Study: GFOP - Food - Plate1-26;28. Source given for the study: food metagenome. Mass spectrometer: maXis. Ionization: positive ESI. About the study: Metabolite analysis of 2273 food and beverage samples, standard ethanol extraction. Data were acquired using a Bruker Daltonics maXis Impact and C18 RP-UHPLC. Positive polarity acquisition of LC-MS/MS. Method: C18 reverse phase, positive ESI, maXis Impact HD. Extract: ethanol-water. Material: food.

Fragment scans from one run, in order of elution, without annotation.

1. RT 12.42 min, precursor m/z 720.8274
#m/z	intensité
720.8255	9999
177.1103	805
670.4627	796
333.1888	749
377.2230	740

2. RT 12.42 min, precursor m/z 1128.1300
#m/z	intensité
307.2652	9999
1128.1313	5668
308.2676	1913
245.2272	1337
263.2360	1241
133.0863	782
177.1132	632
283.1759	591
195.1262	525
239.1473	511
1126.4523	507
1089.7070	474
89.0612	382
309.2748	374
151.0979	367
1123.7723	360
281.2506	352
915.1234	352
1124.1178	334

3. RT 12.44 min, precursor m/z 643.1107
#m/z	intensité
643.1105	9999
642.7775	7914
643.4474	5825

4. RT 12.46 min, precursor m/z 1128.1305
#m/z	intensité
307.2646	9999
1128.1299	4392
308.2666	1774
263.2399	1235
245.2285	851
283.1740	592
239.1506	582
133.0850	515
309.2729	485
195.1237	478
165.1285	404
165.0876	367
137.1268	353
153.1265	330
1089.2007	330

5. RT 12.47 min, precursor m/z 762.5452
#m/z	intensité
762.5495	9999
221.1338	412
706.8084	402

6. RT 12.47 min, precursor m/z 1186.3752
#m/z	intensité
307.2633	9999
1186.3710	6777
308.2701	1975
263.2385	1431
309.2802	804
245.2295	698
1183.8927	687
1183.7656	605
1184.7665	605
281.2500	577
1184.3903	534
133.0878	527
149.1331	432
161.1316	393
177.1140	375
363.2463	365
137.1337	350
123.1162	343
1142.4994	343
239.1458	336
1182.8274	315

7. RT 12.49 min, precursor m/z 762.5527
#m/z	intensité
762.5489	9999
133.0868	359
760.5497	354

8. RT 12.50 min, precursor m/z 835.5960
#m/z	intensité
835.5952	9999
307.2640	1795
833.5556	563
133.0851	532
264.2021	456
308.2637	441
283.2640	437
289.1642	358
832.9120	342
221.1367	319
833.2358	315
833.8453	303

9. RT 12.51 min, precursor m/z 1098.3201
#m/z	intensité
307.2639	9999
1098.3217	4741
308.2658	2368
263.2418	1317
177.1142	773
133.0870	630
245.2261	595
309.2769	526
239.1481	521
1094.0964	443
964.6282	421
123.1146	400
305.2504	395
1096.3234	387
1035.6711	382
1094.7531	378
179.1496	374
311.2877	369
963.6276	361
881.5802	348
175.1501	335
1096.4364	330

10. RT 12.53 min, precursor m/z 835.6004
#m/z	intensité
835.5981	9999
307.2657	2292
264.2010	633
133.0855	548
293.2207	525
833.5913	394
289.1584	386
821.5662	386
833.2166	347
832.5782	316
833.3287	312
85.1040	309
221.1382	301
177.1084	293

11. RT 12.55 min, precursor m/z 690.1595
#m/z	intensité
689.5034	9999
689.9984	5185
690.5025	3510

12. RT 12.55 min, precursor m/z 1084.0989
#m/z	intensité
307.2632	9999
1084.0997	7079
308.2695	3410
263.2346	1694
133.0848	1158
1082.4263	1004
309.2743	890
177.1112	787
239.1486	742
245.2280	730
1080.4293	685
629.4246	599
111.1164	570
1053.7875	570
179.1803	565
327.1992	559
1080.0918	553
1081.7476	547
1058.7332	502
1040.0851	496

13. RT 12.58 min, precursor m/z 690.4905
#m/z	intensité
690.4982	9999
377.2109	5339
687.1406	5135

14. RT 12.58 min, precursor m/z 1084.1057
#m/z	intensité
307.2630	9999
1084.1079	5595
308.2676	2389
263.2378	2369
245.2269	1153
133.0877	895
309.2768	613
289.2539	506
1081.7485	487
307.2097	482
1082.0646	482
193.1592	457
1082.4083	457
1081.4268	443
1040.0612	428
239.1500	409
327.2006	394
311.2893	384
1058.7120	380
1059.3964	380

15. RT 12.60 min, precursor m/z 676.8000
#m/z	intensité
676.8022	9999
333.1867	1171
289.1588	1089
467.3118	830

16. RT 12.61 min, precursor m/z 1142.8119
#m/z	intensité
307.2642	9999
1142.8042	5454
308.2666	2182
263.2369	1880
133.0866	1310
309.2726	1247
1076.3131	623
264.2424	547
1141.1544	494
245.2268	436
283.1781	398
165.1282	388
1075.7472	364

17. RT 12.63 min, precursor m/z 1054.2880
#m/z	intensité
307.2629	9999
1054.2876	9149
308.2676	2325
245.2279	1332
263.2377	1307
1052.7216	1116
133.0864	1008
283.1767	787
309.2733	693
1051.7394	634
1030.0605	536
1051.0667	501
111.1176	496
919.6039	496
1050.7510	496
920.5933	487
135.1178	477
979.1470	477
1050.3815	462
284.2060	438
177.1143	413
151.0978	408
246.2318	388
195.1287	373

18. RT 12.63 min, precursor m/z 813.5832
#m/z	intensité
813.5792	9999
643.5208	1304
133.0855	646
307.2633	585
177.1116	555
811.5704	483
345.1939	471

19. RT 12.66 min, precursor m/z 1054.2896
#m/z	intensité
1054.2899	9999
307.2627	9159
308.2654	2322
263.2352	2113
245.2278	1470
1052.7299	1107
1050.7245	887
133.0874	839
177.1137	833
309.2812	780
284.2006	774
919.5781	750
264.2385	726
921.6085	690
239.1459	685
193.1567	649
905.1536	631
963.6297	577
89.0600	571
1029.7234	571
283.1764	547
964.5958	536
978.6061	494
1000.6306	494
613.4348	482
979.6296	482
306.2048	470
195.1206	464

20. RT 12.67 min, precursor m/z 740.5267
#m/z	intensité
740.5203	9999
740.8488	3442
740.1727	3088
740.7344	550
740.7715	531

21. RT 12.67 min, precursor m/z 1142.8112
#m/z	intensité
307.2648	9999
1142.8162	3498
308.2701	2107
309.2788	858
263.2380	748
133.0849	622
245.2265	604
89.0606	475
239.1492	420
177.1166	405
109.1023	398
310.2794	368
163.1463	346
195.1187	335
264.2367	328
281.2446	328
221.1375	317
1075.8167	317
283.1687	306

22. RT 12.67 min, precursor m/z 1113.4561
#m/z	intensité
307.2637	9999
1113.4521	6948
308.2675	2942
263.2388	2405
133.0843	1523
245.2251	881
177.1102	709
283.1740	676
89.0618	647
325.2783	618
239.1462	580
195.1231	541
139.1092	503
309.2690	489
1076.3223	465
149.1295	450
1111.7825	417
351.2962	412
264.2436	388
481.3514	378
1075.8013	378
333.2771	369
97.1024	364

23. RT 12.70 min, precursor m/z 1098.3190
#m/z	intensité
307.2636	9999
1098.3153	4970
308.2675	2168
263.2359	2149
245.2273	1072
133.0843	929
1096.7802	755
963.6382	589
309.2791	552
195.1208	520
1094.7473	493
310.2808	488
1095.1133	451
165.1641	419
964.6299	410
264.2413	396
1036.1802	382
1094.4414	382
135.1204	363
1058.1783	363
1096.2831	354

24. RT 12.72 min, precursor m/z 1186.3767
#m/z	intensité
307.2645	9999
1186.3657	6967
308.2668	2793
263.2372	2074
133.0862	931
309.2737	922
1183.7483	738
264.2382	734
245.2283	576
165.1271	509
351.2940	496
195.1238	451
151.1454	434
333.2666	388
1184.7559	367
211.1705	363
363.2399	363
281.2547	359
1184.3887	342
165.1623	338
283.1752	334
310.2747	330
1182.5101	317

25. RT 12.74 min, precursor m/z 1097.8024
#m/z	intensité
307.2632	9999
308.2677	1832
263.2390	1691
309.2805	784
133.0872	686
1093.7427	545
264.2378	493
1095.7838	489
1094.0948	437
123.1152	428
963.6376	390
1095.0526	385
137.1380	371
964.6240	371
177.1126	362
395.3106	362
1007.6480	357

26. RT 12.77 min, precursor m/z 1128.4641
#m/z	intensité
307.2658	9999
1128.4630	7089
308.2672	1991
263.2393	1961
133.0848	1636
245.2236	1215
1126.7814	627
195.1249	613
95.0877	573
309.2716	558
328.7270	548
151.0984	494
109.0993	489
284.1777	454
89.0596	420
135.1190	410
149.1315	410
306.2063	405
283.2626	395

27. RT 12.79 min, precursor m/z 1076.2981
#m/z	intensité
307.2622	9999
1076.3025	9525
308.2651	1647
1073.7572	1377
1074.4230	1317
263.2381	1122
133.0858	1087
1074.0837	1083
963.6230	1067
245.2307	1019
309.2763	829
1073.0682	825
1073.4043	674
1074.7899	575
964.6053	528
135.1142	512
327.2009	476
635.9387	476
1072.7417	464
1072.4088	456
239.1474	452
936.1794	448
179.1454	436
195.1251	413
635.4444	413
149.1350	341
385.2771	329
284.1771	321

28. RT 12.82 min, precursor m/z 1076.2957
#m/z	intensité
1076.3041	9999
307.2645	7997
308.2701	1669
263.2395	1576
1073.4078	1321
1074.7506	1103
1074.0885	1099
309.2793	978
1073.0632	921
1073.7421	865
245.2228	828
1074.4119	792
963.6254	743
97.1004	586
351.2858	513
1007.6541	497
177.1082	364
964.5934	364
133.0835	359
636.4440	352
109.1062	339
363.2548	339
1072.7379	327
1074.2357	315

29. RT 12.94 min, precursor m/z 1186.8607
#m/z	intensité
307.2651	9999
1186.8580	5229
308.2692	1929
263.2360	1503
133.0891	673
309.2722	655
351.2898	493
245.2290	489
289.2642	464
137.1306	386
281.2474	383
283.1741	383
1183.7904	372
319.2184	362
177.1124	340

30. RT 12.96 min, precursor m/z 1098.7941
#m/z	intensité
307.2640	9999
1098.7891	5839
308.2668	2910
263.2343	1155
245.2252	1100
309.2757	1001
133.0848	746
264.2409	711
195.1202	558
179.1413	483
163.1506	464
83.0855	444
1096.8270	416
137.1318	409
1096.4281	385
963.6306	373
787.5157	349
1097.0892	349
161.1284	330
239.1476	318
177.1161	306

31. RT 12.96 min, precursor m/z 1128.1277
#m/z	intensité
307.2638	9999
1128.1270	7431
263.2377	2291
308.2661	1865
133.0852	1363
245.2241	1162
195.1242	875
239.1442	794
281.2479	641
177.1126	574
585.4030	545
1088.7026	521
149.1340	473
327.1993	459
328.2210	454
264.2343	435
1089.1929	435
1028.7070	421
350.7505	411
175.1455	406
1097.8099	406
1098.3306	392
351.2891	378
95.0892	373

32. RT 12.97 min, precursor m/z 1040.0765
#m/z	intensité
307.2638	9999
1040.0778	8232
308.2657	1902
133.0869	1594
263.2371	1426
309.2719	1148
245.2281	887
239.1501	817
1038.0587	754
860.5294	696
821.6146	678
1038.3934	643
1014.3784	632
1036.0574	632
1036.4233	626
107.0850	615
585.4009	615
195.1196	574
325.2746	539
823.6127	528
177.1109	522
167.1458	510
350.2339	504
283.1761	499
1014.7137	487
193.1579	481
865.6521	475
1036.3760	458

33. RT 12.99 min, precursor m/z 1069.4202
#m/z	intensité
307.2634	9999
1069.4272	5356
308.2657	1944
263.2375	1910
245.2292	1180
133.0849	959
239.1503	773
264.2425	731
1067.7402	599
309.2768	577
289.2532	569
161.1345	548
281.2458	522
1067.3907	433
283.1729	412
147.1157	373
629.4303	373
137.1276	370
1065.7605	370
1014.7040	361
1065.4039	361
188.1050	357
1044.3918	335
134.0917	331
963.6111	331
635.4380	327
1043.7073	327

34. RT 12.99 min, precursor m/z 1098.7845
#m/z	intensité
307.2635	9999
263.2352	1915
308.2647	1532
245.2256	823
351.2890	616
309.2748	613
133.0852	587
239.1481	480
195.1260	424
149.1362	413
281.2457	406
1096.8099	391
310.2859	358
1096.7542	358
161.1365	340
1094.8019	340
963.6386	332
1036.1631	325
1036.6428	310

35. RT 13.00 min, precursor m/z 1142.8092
#m/z	intensité
307.2632	9999
1142.8026	4028
263.2368	2313
308.2679	1975
133.0851	1256
309.2769	933
245.2242	615
283.1750	466
89.0599	448
177.1127	392
310.2796	384
805.5311	341
195.1167	317
1140.7728	306

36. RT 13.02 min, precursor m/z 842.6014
#m/z	intensité
842.6014	9999
307.2625	3137
840.5864	1054
841.0991	965
263.2354	701
245.2224	652
789.4503	627
821.5987	456
308.2653	426
242.1905	387
133.0843	382

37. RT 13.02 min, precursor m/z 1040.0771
#m/z	intensité
307.2626	9999
1040.0747	5273
308.2659	2286
263.2382	1783
245.2263	1286
133.0845	1042
1038.3770	868
309.2776	768
1036.3920	726
239.1479	629
283.1733	620
89.0600	612
822.6124	557
821.6166	527
1038.0442	527
1037.7158	519
541.3693	510
1036.0463	477
586.3878	451
585.3890	443
1036.7306	438
161.1324	430
629.4180	430
424.3244	426
81.0690	417
882.5353	417
149.1319	413
195.1230	392

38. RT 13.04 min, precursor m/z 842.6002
#m/z	intensité
842.6047	9999
307.2642	4414
841.0919	897
308.2664	891
840.8393	774
840.5883	695
309.2841	552
133.0867	536
821.6152	525
541.3708	509
263.2385	483
207.1875	435

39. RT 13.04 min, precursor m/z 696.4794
#m/z	intensité
696.4827	9999
333.1847	912
165.0902	861

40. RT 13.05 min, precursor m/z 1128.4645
#m/z	intensité
307.2637	9999
1128.4607	5952
308.2655	2761
133.0857	1102
245.2260	1102
263.2348	998
239.1501	778
309.2777	553
89.0598	460
283.1801	425
264.2401	418
1073.7413	380
261.2210	349
1088.6926	339
195.1262	314
281.2510	314
97.0987	301

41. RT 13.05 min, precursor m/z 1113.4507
#m/z	intensité
307.2626	9999
1113.4506	4111
263.2383	1665
308.2659	1449
133.0849	961
245.2249	878
309.2781	738
177.1111	526
195.1215	514
239.1456	415
1058.7264	406
1076.8169	358
137.1331	345
264.2430	327
351.2926	308
261.2171	304

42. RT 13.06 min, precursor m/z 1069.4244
#m/z	intensité
307.2633	9999
1069.4261	4382
308.2661	2196
263.2367	1701
309.2791	861
1067.7515	751
195.1229	729
133.0860	709
245.2298	709
264.2393	626
963.6260	607
289.2527	543
239.1456	488
95.0845	475
123.1165	469
283.1747	446
177.1140	437
1045.0708	350
1065.4023	344
151.1479	337
1067.0967	327
821.6079	321
246.2265	318
109.1042	315
1067.3695	315
964.6105	305
1000.6498	302

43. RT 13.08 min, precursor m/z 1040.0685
#m/z	intensité
307.2639	9999
1040.0723	5048
308.2680	3003
263.2368	1880
245.2261	1273
133.0878	1053
177.1129	1019
1038.3882	908
195.1254	853
309.2766	776
239.1510	646
109.0999	615
821.6121	573
1036.0392	527
1038.0437	511
629.4182	488
1035.9547	481
1037.7064	481
585.4062	461
311.2875	438
1015.3656	438
147.1157	435
264.2423	431
541.3607	431
121.1006	388
135.1186	384
89.0590	369
1020.3667	365
